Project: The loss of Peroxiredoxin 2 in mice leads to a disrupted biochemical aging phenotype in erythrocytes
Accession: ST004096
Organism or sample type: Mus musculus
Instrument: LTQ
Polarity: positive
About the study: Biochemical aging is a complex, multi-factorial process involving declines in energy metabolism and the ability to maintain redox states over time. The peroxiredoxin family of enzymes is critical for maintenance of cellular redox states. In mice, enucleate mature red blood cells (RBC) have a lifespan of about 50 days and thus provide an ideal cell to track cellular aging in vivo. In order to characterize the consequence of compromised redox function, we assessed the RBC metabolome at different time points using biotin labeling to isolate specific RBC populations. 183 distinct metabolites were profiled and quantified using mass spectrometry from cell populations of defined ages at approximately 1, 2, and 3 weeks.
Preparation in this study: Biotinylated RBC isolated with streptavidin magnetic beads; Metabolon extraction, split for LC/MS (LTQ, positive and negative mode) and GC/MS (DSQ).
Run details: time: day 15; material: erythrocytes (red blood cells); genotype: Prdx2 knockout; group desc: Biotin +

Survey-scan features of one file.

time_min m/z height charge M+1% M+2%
4.80 858.9 5.5e4 - - -
4.80 843.8 4.7e4 1 35 -
4.80 266.2 4.6e4 - - -
4.80 842.4 3.2e4 - - -
4.80 333.1 1.5e4 - - -
4.80 408.5 1.5e4 - - -
4.80 340.0 1.2e4 - - -
4.81 676.0 8.5e4 - - -
4.81 272.0 6.0e4 - - -
4.81 866.2 3.8e4 - - -
4.81 846.7 2.8e4 - - -
4.81 523.9 2.2e4 - - -
4.81 865.3 2.1e4 - - -
4.81 855.9 2.0e4 - - -
4.81 360.3 1.9e4 - - -
4.81 290.1 1.4e4 - - -
4.81 877.0 4.2e4 1 58 -
4.81 875.1 3.0e4 - - -
4.81 874.1 2.6e4 - - -
4.82 706.1 8.6e4 - - -
4.82 644.7 6.6e4 - - -
4.82 890.3 6.0e4 - - -
4.82 596.1 4.8e4 - - -
4.82 888.0 4.0e4 - - -
4.82 899.7 3.8e4 - - -
4.82 907.2 1.7e4 - - -
4.83 728.9 8.8e4 - - -
4.83 603.5 8.4e4 - - -
4.83 531.6 5.2e4 - - -
4.83 524.3 4.3e4 - - -
4.83 300.3 4.1e4 - - -
4.83 519.3 3.4e4 - - -
4.83 530.6 2.9e4 - - -
4.83 521.3 2.3e4 - - -
4.83 925.4 7.7e4 - - -
4.83 537.7 6.6e4 - - -
4.83 528.3 4.8e4 - - -
4.83 534.8 4.7e4 - - -
4.83 916.9 4.7e4 - - -
4.83 447.4 2.6e4 - - -
4.83 952.7 1.2e4 - - -
4.83 441.5 1.1e4 - - -
4.84 749.1 8.6e4 - - -
4.84 542.7 8.1e4 - - -
4.84 228.2 7.1e4 - - -
4.84 742.1 4.9e4 - - -
4.84 540.8 4.9e4 - - -
4.84 550.8 4.6e4 - - -
4.84 526.0 3.5e4 - - -
4.84 410.5 3.4e4 - - -
4.84 282.2 2.3e4 - - -
4.85 634.1 7.8e4 - - -
4.85 784.1 7.7e4 - - -
4.85 651.2 7.6e4 - - -
4.85 980.2 6.6e4 - - -
4.85 565.7 6.5e4 1 52 -
4.85 553.1 5.9e4 - - -
4.85 255.2 4.0e4 - - -
4.85 560.7 3.8e4 - - -
4.85 790.9 2.1e4 - - -
4.85 496.9 1.1e4 - - -
4.85 570.4 7.9e4 - - -
4.85 664.6 7.7e4 - - -
4.85 678.4 7.5e4 - - -
4.85 571.7 6.7e4 - - -
4.85 555.3 6.5e4 - - -
4.85 578.4 6.2e4 - - -
4.85 557.2 5.4e4 - - -
4.85 793.0 5.1e4 - - -
4.85 558.2 3.4e4 - - -
4.85 774.6 3.1e4 - - -
4.85 425.8 3.0e4 - - -
4.85 291.9 1.7e4 - - -
4.85 140.2 1.5e4 - - -
4.85 495.3 1.4e4 - - -
4.85 377.2 1.1e4 - - -
4.86 670.5 7.6e4 - - -
4.86 693.9 6.9e4 - - -
4.86 833.9 6.2e4 1 44 -
4.86 411.3 6.1e4 - - -
4.86 584.5 5.4e4 - - -
4.86 677.7 5.2e4 - - -
4.86 809.3 3.8e4 - - -
4.86 412.2 2.8e4 - - -
4.86 107.1 1.9e4 - - -
4.86 506.5 1.8e4 - - -
4.86 146.1 1.8e4 - - -
4.86 434.7 1.6e4 - - -
4.87 831.9 7.7e4 - - -
4.87 612.0 7.2e4 - - -
4.87 842.6 4.0e4 - - -
4.87 585.5 4.0e4 - - -
4.87 590.2 4.0e4 - - -
4.87 533.5 2.9e4 - - -
4.87 709.9 2.3e4 - - -
4.87 461.3 1.7e4 - - -
4.87 714.5 1.7e4 - - -
4.87 320.4 1.4e4 - - -
4.87 535.9 1.3e4 - - -
4.87 710.9 8.3e4 - - -
